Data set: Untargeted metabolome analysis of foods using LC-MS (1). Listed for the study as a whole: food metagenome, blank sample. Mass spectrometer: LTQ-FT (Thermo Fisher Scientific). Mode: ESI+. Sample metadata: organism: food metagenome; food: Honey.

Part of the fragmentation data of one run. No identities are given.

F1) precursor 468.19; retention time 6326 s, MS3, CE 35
{305.9644; 100 | 288.1228; 78 | 378.0707; 65 | 395.9959; 59 | 347.8944; 31 | 275.9532; 28 | 317.9148; 27 | 450.0940; 24 | 228.0042; 21 | 437.7612; 14 | 380.1483; 12 | 171.9558; 11 | 186.0285; 11 | 300.2037; 11 | 398.3322; 10 | 449.3185; 10 | 271.7994; 10 | 290.0366; 9 | 270.0684; 8 | 212.2344; 7 | 379.1217; 7 | 387.9437; 6 | 234.0463; 6 | 329.9410; 4 | 419.6671; 4 | 360.2037; 4 | 301.6694; 4}

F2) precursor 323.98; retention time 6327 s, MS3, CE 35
{287.8555; 100 | 234.0445; 88 | 306.0731; 43 | 185.9091; 25 | 252.2252; 18 | 227.8174; 17 | 240.0668; 13 | 244.5847; 13 | 269.6161; 12 | 257.8971; 12}

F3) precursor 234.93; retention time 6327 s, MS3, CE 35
{204.9978; 100 | 216.9449; 48 | 186.9245; 14 | 207.8568; 3 | 203.6006; 3}

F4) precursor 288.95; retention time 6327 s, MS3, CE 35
{240.9904; 100 | 228.9831; 51 | 271.0690; 22 | 258.7773; 18 | 227.8623; 17 | 240.3196; 11 | 210.9806; 7 | 258.1011; 6 | 212.9246; 5 | 231.0586; 4 | 209.8962; 4 | 257.0925; 3 | 216.9474; 2}

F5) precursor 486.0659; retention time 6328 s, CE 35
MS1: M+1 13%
{396.0250; 100 | 468.0691; 56 | 305.9365; 56 | 324.0156; 52 | 287.8987; 26 | 377.9352; 25 | 233.9813; 19 | 276.1010; 16 | 409.1016; 13 | 397.0038; 13 | 455.8956; 12 | 336.9256; 10 | 269.9038; 8 | 294.0374; 7 | 476.3891; 6 | 440.7137; 5 | 462.9360; 5 | 426.0336; 5 | 366.0198; 5 | 359.9380; 5 | 461.4619; 4 | 335.9801; 4 | 185.9427; 4 | 348.0304; 3 | 276.9428; 3 | 349.0138; 3 | 215.9131; 3 | 408.3981; 3}

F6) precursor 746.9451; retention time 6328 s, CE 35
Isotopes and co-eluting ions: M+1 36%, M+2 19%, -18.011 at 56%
{606.5240; 100 | 567.8038; 81 | 584.2343; 72 | 700.5027; 61 | 648.3839; 56 | 728.5825; 47 | 544.9370; 30 | 566.6887; 29 | 442.4833; 25 | 320.2658; 21 | 710.7789; 15}

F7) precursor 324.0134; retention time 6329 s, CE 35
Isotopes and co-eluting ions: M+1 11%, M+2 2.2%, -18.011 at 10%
{268.2132; 100 | 288.9254; 83 | 234.9125; 77 | 307.0631; 38 | 279.9691; 30 | 295.0227; 22 | 269.2898; 21 | 270.8587; 20 | 233.9406; 14 | 315.9798; 13 | 252.9240; 9 | 241.0129; 7 | 258.9734; 5 | 228.8687; 5 | 265.0490; 4 | 186.9055; 3 | 162.9223; 3 | 212.1427; 3 | 185.9433; 3 | 216.8610; 3}

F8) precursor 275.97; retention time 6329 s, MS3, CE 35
{257.8879; 100 | 227.9240; 90 | 173.9783; 87 | 199.8594; 86 | 197.8747; 54 | 169.9313; 46 | 209.9630; 42 | 215.8744; 36 | 239.8798; 24 | 246.0063; 24 | 182.0330; 18 | 218.0074; 16 | 203.9713; 14 | 216.8813; 13 | 155.8032; 4 | 187.0969; 4 | 186.0182; 3 | 184.0440; 3 | 145.0844; 3 | 188.0078; 3 | 244.0037; 3 | 212.1692; 2 | 161.7028; 2}

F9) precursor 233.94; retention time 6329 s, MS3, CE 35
{215.9953; 100 | 203.9384; 14 | 173.9849; 9 | 185.9952; 5 | 209.8879; 2}

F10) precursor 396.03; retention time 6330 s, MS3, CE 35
{378.0969; 100 | 275.7836; 65 | 306.0056; 41 | 335.9588; 22}

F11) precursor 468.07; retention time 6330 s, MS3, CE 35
{276.0274; 100 | 305.9605; 83 | 257.9871; 66 | 288.0193; 60 | 239.8326; 58 | 377.9878; 51 | 379.9803; 45 | 438.0471; 36 | 396.2018; 36 | 341.9005; 32 | 442.8464; 27 | 300.0884; 24 | 234.0192; 22 | 200.0125; 21 | 269.7464; 19 | 242.0379; 16 | 439.1089; 15 | 348.2621; 14 | 360.2320; 12 | 192.0410; 11 | 185.9679; 11 | 410.3893; 9 | 389.2204; 8 | 420.0921; 6 | 318.1937; 5}

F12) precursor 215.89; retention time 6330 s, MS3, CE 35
{197.9785; 100 | 186.9695; 58 | 169.8836; 32 | 157.8707; 22 | 185.9780; 17 | 187.9816; 10 | 139.9115; 9 | 156.8875; 7 | 173.2520; 3 | 147.7883; 3 | 160.9381; 3 | 143.7302; 3 | 141.8331; 2 | 171.8636; 2 | 168.9744; 2}

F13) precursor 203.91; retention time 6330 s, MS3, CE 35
{173.9755; 100 | 185.9457; 55 | 173.3394; 29 | 182.7911; 16 | 180.0238; 12 | 188.9184; 11 | 194.8967; 9 | 175.0473; 5 | 187.0820; 5 | 175.8059; 3 | 157.9577; 3}

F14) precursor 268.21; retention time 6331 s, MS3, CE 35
{212.1650; 100 | 252.1143; 8}

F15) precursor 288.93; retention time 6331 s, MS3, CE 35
{240.9738; 100 | 228.9499; 63 | 271.0890; 49 | 258.8194; 13 | 228.3107; 11 | 210.8372; 10 | 257.9833; 7 | 239.7810; 6 | 231.4162; 4 | 197.8233; 3}

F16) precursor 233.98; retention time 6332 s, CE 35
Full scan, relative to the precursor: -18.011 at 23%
{216.0064; 100 | 203.9176; 32 | 185.8978; 21 | 173.9827; 9}

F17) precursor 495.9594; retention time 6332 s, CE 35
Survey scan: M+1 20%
{477.8404; 100 | 487.3979; 56 | 359.8289; 42 | 465.7160; 38 | 436.0202; 36 | 354.0336; 32 | 371.6873; 26 | 419.4843; 21 | 454.0410; 16 | 374.2029; 15 | 397.0817; 15 | 401.9797; 15 | 323.8941; 13 | 383.9727; 13 | 418.1000; 12 | 311.8132; 10 | 456.0580; 10 | 459.8871; 9 | 347.7919; 8 | 296.1389; 7 | 342.1904; 6 | 338.1026; 6 | 405.2357; 5 | 326.0969; 5 | 434.4354; 5 | 366.2628; 4 | 399.6580; 4 | 389.9485; 4}

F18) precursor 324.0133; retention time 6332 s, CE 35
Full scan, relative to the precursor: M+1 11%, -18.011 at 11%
{268.1813; 100 | 289.0231; 45 | 234.9296; 44 | 306.9633; 22 | 269.2558; 16 | 294.9369; 13 | 233.9729; 12 | 279.9399; 11 | 271.0175; 7 | 300.9778; 4 | 316.2333; 3 | 240.9594; 3 | 252.9712; 3 | 213.0413; 2 | 186.9552; 2 | 258.8865; 2}

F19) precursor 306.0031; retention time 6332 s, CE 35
{288.0615; 100 | 239.8928; 66 | 227.8903; 62 | 269.9585; 33 | 257.7477; 17 | 296.8671; 15 | 275.8370; 15 | 203.9402; 11 | 209.9255; 11 | 216.0337; 10 | 282.3267; 7 | 185.9715; 6 | 290.2175; 5 | 198.0288; 5 | 260.0475; 4 | 295.2939; 4 | 291.1428; 4 | 256.9451; 4 | 293.7550; 4 | 212.0333; 3 | 225.0259; 3 | 262.0274; 2 | 233.8213; 2 | 187.8571; 2}

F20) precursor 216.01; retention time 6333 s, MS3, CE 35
{197.9476; 100 | 169.9363; 68 | 186.9157; 46 | 157.8208; 21 | 187.8739; 18 | 185.9865; 17 | 139.9793; 7 | 143.8674; 7 | 153.9981; 7 | 161.0220; 5 | 156.8317; 3}

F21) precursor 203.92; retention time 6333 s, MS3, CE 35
{173.8899; 100 | 186.0385; 62 | 144.1091; 12 | 195.0134; 6}

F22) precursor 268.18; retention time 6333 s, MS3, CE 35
{212.1572; 100 | 252.1199; 8}

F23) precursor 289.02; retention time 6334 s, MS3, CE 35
{240.7403; 100 | 228.8557; 95 | 227.9433; 77 | 270.9396; 44 | 204.8942; 38 | 258.8814; 18}

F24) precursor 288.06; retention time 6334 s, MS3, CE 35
{239.8985; 100 | 227.7764; 47 | 185.8889; 24 | 257.6644; 22 | 270.0099; 20 | 215.7751; 10 | 210.1306; 10 | 232.1017; 9 | 229.9859; 5 | 252.2747; 4 | 254.6386; 3 | 169.8568; 3 | 196.2521; 3 | 213.1242; 3}

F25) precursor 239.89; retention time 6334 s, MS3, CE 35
{209.9032; 100 | 227.8244; 6 | 143.9359; 3 | 210.7193; 3}

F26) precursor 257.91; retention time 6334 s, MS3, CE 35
{228.1035; 100 | 210.0970; 30 | 200.0377; 29 | 193.8857; 28 | 185.9348; 21 | 240.2703; 18 | 198.1742; 17 | 199.4360; 15 | 229.7984; 12 | 174.3039; 8}

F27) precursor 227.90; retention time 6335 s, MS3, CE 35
{209.8599; 100 | 169.8836; 73 | 197.8239; 14}

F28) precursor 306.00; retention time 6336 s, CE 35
{288.0744; 100 | 239.8847; 55 | 227.9799; 49 | 269.9413; 33 | 210.0946; 21 | 233.9908; 12 | 215.8385; 9 | 186.0336; 9 | 296.9798; 9 | 291.1062; 8 | 276.2522; 6 | 282.7528; 6 | 230.1288; 5 | 298.8235; 4 | 251.8482; 3 | 297.7795; 3 | 277.3032; 3 | 278.8227; 3 | 265.7247; 2 | 285.0580; 2 | 204.8883; 2 | 208.9838; 2}

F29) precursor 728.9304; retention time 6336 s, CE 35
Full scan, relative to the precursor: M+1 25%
{594.5877; 100 | 726.1850; 100 | 574.8813; 82 | 690.3103; 71 | 710.8762; 64 | 648.6798; 54 | 480.9713; 53 | 682.7056; 52 | 626.6003; 47 | 568.6838; 45 | 587.1856; 40 | 674.2605; 39 | 530.7729; 37 | 598.9522; 36 | 692.8069; 31 | 607.3349; 29 | 634.8960; 29 | 516.7587; 26 | 583.6718; 26 | 493.2874; 25 | 508.5656; 25 | 552.8013; 25 | 610.2454; 25 | 538.7535; 24 | 633.9846; 22 | 606.6151; 20 | 682.0153; 20 | 566.8074; 18}

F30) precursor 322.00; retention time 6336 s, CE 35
{286.0312; 100 | 231.9718; 82 | 304.0635; 44 | 183.7843; 16 | 268.0449; 14 | 297.8879; 12 | 294.0884; 10 | 275.9817; 9 | 307.1428; 8 | 237.9565; 7 | 255.9245; 7 | 310.0685; 6 | 250.0054; 5 | 214.1623; 4 | 312.2475; 3 | 282.7211; 3 | 202.0043; 3 | 233.9811; 3 | 227.9848; 3 | 261.8980; 3 | 292.8957; 3 | 263.7950; 3 | 226.0109; 3 | 291.8058; 2 | 148.0299; 2 | 144.9306; 2}

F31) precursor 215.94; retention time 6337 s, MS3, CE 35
{197.9864; 100 | 186.8607; 44 | 169.9055; 37 | 157.7975; 23 | 186.0172; 18 | 187.8587; 9 | 143.9718; 7 | 141.8047; 5 | 139.9291; 5 | 171.9058; 4 | 156.9163; 4 | 173.7655; 3 | 169.0120; 2}

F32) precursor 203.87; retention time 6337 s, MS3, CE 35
{186.0992; 100 | 173.8412; 46 | 182.8935; 41 | 174.8821; 16}

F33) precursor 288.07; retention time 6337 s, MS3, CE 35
{239.9643; 100 | 227.9098; 70 | 269.9829; 33 | 257.7495; 16 | 209.9457; 16 | 185.8525; 16 | 215.8925; 11 | 256.8676; 7 | 254.9476; 7 | 251.0994; 6 | 197.7715; 5 | 158.2904; 3 | 199.9196; 3 | 169.6377; 2}

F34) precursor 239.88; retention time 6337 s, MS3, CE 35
{210.0242; 100 | 197.6620; 4 | 143.8282; 3 | 228.1450; 3 | 211.9761; 2}

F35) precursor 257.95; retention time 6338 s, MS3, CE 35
{199.9791; 100 | 227.8568; 68 | 239.8977; 48 | 210.0029; 45 | 213.8754; 25 | 194.0254; 21 | 182.1337; 19 | 216.2713; 17 | 211.8945; 15 | 229.0330; 14 | 229.8405; 9 | 141.7423; 9 | 173.9595; 8 | 186.1252; 4}

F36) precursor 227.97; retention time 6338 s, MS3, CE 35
{209.9529; 100 | 170.0010; 86 | 197.8410; 8 | 199.8725; 5 | 183.7316; 3 | 187.8340; 2}

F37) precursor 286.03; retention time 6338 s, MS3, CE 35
{225.8663; 100 | 237.9927; 95 | 254.7980; 31 | 207.9923; 20 | 201.9238; 19 | 255.5749; 15 | 184.0232; 13 | 268.0340; 12 | 170.7808; 8}

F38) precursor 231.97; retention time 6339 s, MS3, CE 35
{214.0348; 100 | 201.9137; 34 | 183.8909; 13 | 155.7758; 9 | 171.9860; 8 | 174.2070; 5}

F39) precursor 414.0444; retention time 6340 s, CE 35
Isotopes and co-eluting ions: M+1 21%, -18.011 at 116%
{324.1120; 100 | 378.9820; 26 | 396.0958; 25 | 395.3212; 21 | 390.8747; 20 | 398.9803; 19 | 368.8904; 16 | 294.0912; 14 | 363.7872; 13 | 369.7059; 11 | 384.2603; 8 | 392.9527; 8 | 394.1622; 8 | 397.0288; 7 | 368.0521; 6 | 377.9109; 5 | 373.9169; 5 | 357.6979; 4 | 360.8990; 4 | 234.2023; 3}

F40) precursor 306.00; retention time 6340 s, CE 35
{287.9968; 100 | 239.9481; 37 | 227.8807; 25 | 269.9744; 17 | 297.3190; 15 | 291.8320; 10 | 210.0076; 10 | 258.0538; 4 | 216.0709; 4 | 213.0298; 3 | 243.7908; 2}

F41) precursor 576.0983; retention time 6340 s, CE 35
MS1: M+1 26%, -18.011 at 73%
{532.3116; 100 | 485.9275; 96 | 546.1262; 89 | 497.0294; 68 | 517.8359; 37 | 544.0286; 21 | 513.5710; 18}

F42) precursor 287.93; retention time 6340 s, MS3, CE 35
{239.9407; 100 | 227.8492; 62 | 270.0493; 24 | 257.1359; 15 | 212.0446; 9 | 209.9625; 6 | 257.9183; 4}

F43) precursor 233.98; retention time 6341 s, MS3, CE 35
{215.9414; 100 | 185.8487; 34 | 203.8663; 29 | 174.0266; 5}

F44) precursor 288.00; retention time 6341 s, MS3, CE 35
{239.8302; 100 | 228.0496; 90 | 270.0602; 26 | 213.7414; 26 | 209.8786; 24 | 185.7034; 21 | 257.9380; 6}

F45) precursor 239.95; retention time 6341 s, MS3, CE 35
{209.9483; 100 | 227.8720; 8}

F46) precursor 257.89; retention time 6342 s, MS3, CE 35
{210.1107; 100 | 213.8681; 87 | 229.0376; 65 | 227.8156; 63 | 143.7895; 62 | 212.1620; 55 | 221.8665; 47 | 229.7068; 47 | 239.8574; 20}

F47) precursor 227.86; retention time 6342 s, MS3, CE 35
{209.9596; 100 | 169.8855; 58 | 213.3528; 7 | 199.4485; 6}

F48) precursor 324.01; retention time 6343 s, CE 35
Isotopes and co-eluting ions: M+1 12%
{288.0253; 100 | 233.8766; 91 | 268.2468; 74 | 305.9250; 45 | 269.9377; 21 | 257.7915; 12 | 264.0992; 10 | 251.9407; 9 | 185.9321; 8 | 239.8723; 6 | 215.9820; 5 | 314.3663; 4 | 212.1037; 3 | 198.0001; 3 | 227.9303; 3}

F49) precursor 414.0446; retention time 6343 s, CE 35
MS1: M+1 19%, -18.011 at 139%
{324.0745; 100 | 359.8172; 20 | 294.0347; 19 | 399.3411; 17 | 384.3861; 11 | 404.6898; 9 | 396.0551; 8 | 385.7360; 4 | 167.2000; 3 | 302.2225; 3}

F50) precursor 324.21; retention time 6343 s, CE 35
{233.9141; 100 | 287.9713; 95 | 268.1566; 92 | 305.9780; 55 | 270.0087; 15 | 239.9092; 13 | 185.9630; 11 | 227.8596; 8 | 251.8981; 7 | 264.0469; 5 | 257.9890; 5 | 212.1513; 2 | 203.8606; 2}

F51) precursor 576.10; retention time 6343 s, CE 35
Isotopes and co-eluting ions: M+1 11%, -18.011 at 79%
{527.6277; 100 | 557.6665; 98 | 486.2509; 87}
